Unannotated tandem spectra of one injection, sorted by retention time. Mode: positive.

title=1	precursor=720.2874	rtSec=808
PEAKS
69.0331 (72);
195.0635 (44);
281.0983 (137);
367.1355 (131);
453.1752 (95);
539.2068 (49);
717.2779 (66);
717.7794 (105);
718.2823 (97);
720.2884 (1000)

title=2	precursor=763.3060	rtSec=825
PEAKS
155.0694 (77);
281.1003 (94);
367.1359 (85);
401.1126 (40);
453.1717 (65);
760.2952 (117);
760.7975 (192);
761.3011 (107);
761.8018 (53);
763.3049 (1000)

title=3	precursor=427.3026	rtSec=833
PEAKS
195.0686 (29);
213.0802 (29);
223.1017 (30);
265.1831 (51);
273.1359 (30);
283.1936 (63);
292.2156 (56);
293.1776 (61);
301.2164 (89);
310.2250 (47);
311.1897 (60);
329.1978 (37);
425.2135 (185);
427.3023 (1000)

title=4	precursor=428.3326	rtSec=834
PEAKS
227.0938 (87);
237.1152 (96);
241.1103 (132);
265.1828 (159);
283.1945 (136);
292.2151 (140);
292.7159 (62);
293.1780 (181);
301.2194 (186);
301.7225 (72);
310.2283 (166);
311.1897 (183);
329.2004 (157);
428.3318 (1000)

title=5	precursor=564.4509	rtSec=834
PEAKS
223.0984 (37);
237.1140 (37);
255.1248 (44);
265.1832 (37);
283.1942 (85);
293.1801 (56);
295.2235 (284);
301.2093 (78);
311.1878 (131);
329.1998 (105);
347.2102 (75);
428.3325 (1000);
428.8344 (533);
429.3354 (161)

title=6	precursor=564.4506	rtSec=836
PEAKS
265.1832 (53);
283.1945 (94);
293.1774 (37);
295.2238 (276);
301.2077 (63);
311.1886 (126);
329.2009 (98);
347.2102 (89);
428.3332 (1000);
428.8349 (529);
429.3371 (163);
429.8384 (48)

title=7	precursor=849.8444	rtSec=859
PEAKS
69.0337 (31);
155.0692 (36);
367.1358 (41);
453.1758 (35);
471.1834 (34);
846.8369 (85);
847.3399 (86);
849.8441 (1000)

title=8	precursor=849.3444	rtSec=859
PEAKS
69.0336 (47);
155.0704 (79);
299.1128 (23);
367.1347 (47);
385.1454 (42);
453.1746 (40);
539.2123 (29);
846.3354 (79);
846.8354 (123);
847.3475 (78);
847.8369 (46);
849.3431 (1000)

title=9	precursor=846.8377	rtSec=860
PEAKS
69.0328 (272);
87.0429 (112);
155.0697 (578);
401.1115 (176);
846.8361 (1000)

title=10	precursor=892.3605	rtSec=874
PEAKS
69.0328 (38);
155.0693 (69);
367.1349 (30);
385.1478 (31);
889.3557 (55);
889.8625 (109);
890.3610 (80);
892.3630 (1000)

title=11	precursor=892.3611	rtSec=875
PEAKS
69.0331 (32);
155.0697 (110);
156.0727 (11);
173.0802 (17);
241.1094 (15);
281.1001 (13);
299.1096 (13);
367.1358 (48);
383.1025 (12);
385.1463 (23);
401.1127 (16);
453.1728 (45);
469.1376 (14);
471.1859 (21);
487.1530 (16);
539.2104 (22);
625.2471 (15);
711.2844 (11);
797.3193 (15);
889.3530 (59);
889.8618 (106);
890.3651 (76);
892.3622 (1000)

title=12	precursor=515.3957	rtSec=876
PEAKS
71.0847 (42);
81.0689 (42);
85.1004 (58);
95.0844 (63);
112.0274 (382);
121.0326 (38);
131.0009 (205);
149.0109 (37);
223.0488 (289);
231.1423 (352);
240.1479 (64);
295.1939 (176);
313.2039 (153);
314.2069 (34);
331.2162 (115);
350.2574 (1000);
350.7592 (464);
351.2611 (103);
387.2404 (191);
388.2430 (70);
405.2515 (42);
515.3953 (487)

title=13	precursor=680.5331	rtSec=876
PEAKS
231.1424 (117);
350.2572 (614);
350.7593 (251);
351.2600 (73);
353.2655 (1000);
354.2689 (163);
515.3951 (327);
515.8971 (208);
516.3998 (79)

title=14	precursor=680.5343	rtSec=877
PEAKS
231.1423 (129);
350.2570 (726);
350.7587 (307);
351.2607 (77);
353.2654 (1000);
354.2689 (164);
515.3957 (328);
515.8972 (214);
516.3994 (75)

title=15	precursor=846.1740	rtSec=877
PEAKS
350.2573 (1000);
350.7591 (422);
351.2603 (108);
515.3959 (391);
515.8976 (260);
516.3991 (89)

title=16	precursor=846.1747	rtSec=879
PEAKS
350.2572 (1000);
350.7590 (417);
351.2595 (102);
515.3951 (353);
515.8969 (233);
516.3989 (83)

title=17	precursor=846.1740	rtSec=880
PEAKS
350.2573 (1000);
350.7591 (446);
351.2606 (107);
515.3954 (375);
515.8971 (233);
516.3984 (84)

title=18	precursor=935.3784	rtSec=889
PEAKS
155.0696 (64);
367.1349 (14);
932.3732 (46);
932.8779 (58);
933.4004 (77);
935.3797 (1000)

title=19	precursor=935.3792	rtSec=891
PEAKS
69.0333 (26);
155.0693 (65);
932.3711 (45);
932.8781 (61);
933.3974 (66);
933.8768 (30);
935.3793 (1000)

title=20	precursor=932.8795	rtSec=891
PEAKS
69.0331 (285);
155.0694 (825);
932.8773 (1000)

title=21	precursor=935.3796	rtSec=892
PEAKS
155.0703 (71);
932.3669 (56);
932.8722 (95);
935.3798 (1000)

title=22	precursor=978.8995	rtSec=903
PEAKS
69.0332 (17);
155.0695 (44);
975.3912 (28);
975.8898 (45);
976.4131 (49);
976.9015 (31);
978.9005 (1000)

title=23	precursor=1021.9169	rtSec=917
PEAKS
155.0692 (76);
1018.4032 (34);
1018.9167 (80);
1019.4126 (69);
1021.9177 (1000)

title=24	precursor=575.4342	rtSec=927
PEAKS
119.0848 (74);
307.1943 (921);
308.1967 (128);
325.2046 (1000);
326.2072 (188);
343.2163 (363);
344.2188 (52);
367.2821 (53);
575.4338 (240)

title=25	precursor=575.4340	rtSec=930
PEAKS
307.1937 (1000);
308.1978 (151);
325.2044 (983);
326.2077 (160);
343.2148 (361);
344.2170 (53);
575.4339 (263)

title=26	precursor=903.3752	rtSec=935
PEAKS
83.0485 (220);
91.0533 (42);
119.0848 (482);
120.0888 (41);
181.0256 (273);
215.0464 (70);
333.1246 (51);
345.1244 (81);
375.1346 (298);
376.1397 (41);
493.2136 (235);
494.2192 (92);
667.2206 (102);
785.3022 (102);
903.3788 (1000)

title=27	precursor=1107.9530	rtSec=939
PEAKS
155.0687 (47);
1107.9568 (1000)

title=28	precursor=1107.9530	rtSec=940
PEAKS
155.0693 (72);
241.1073 (17);
1104.9532 (31);
1105.4604 (38);
1107.9553 (1000)

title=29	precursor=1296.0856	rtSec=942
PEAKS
637.3056 (32);
659.2881 (1000);
660.2920 (353);
661.2922 (61);
974.9308 (31);
975.4363 (36);
977.4379 (176);
977.9387 (190);
978.4378 (111);
978.9426 (59);
1292.5825 (58);
1293.0828 (89);
1293.5847 (133);
1294.0804 (77);
1294.2521 (35);
1296.0897 (331)

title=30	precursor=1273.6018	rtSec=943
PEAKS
581.2435 (157);
582.2469 (43);
637.3057 (1000);
638.3088 (353);
639.3126 (66);
1273.6050 (440)

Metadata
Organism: Burkholderia
Instrument: impact
Extract: ethyl acetate
Medium: LB
Time: 48 h
Strain: Burkholderia cenocepacia J2315
Title: Burkholderia trimethoprim LB
Tags: Burkholderia, Trimethoprim
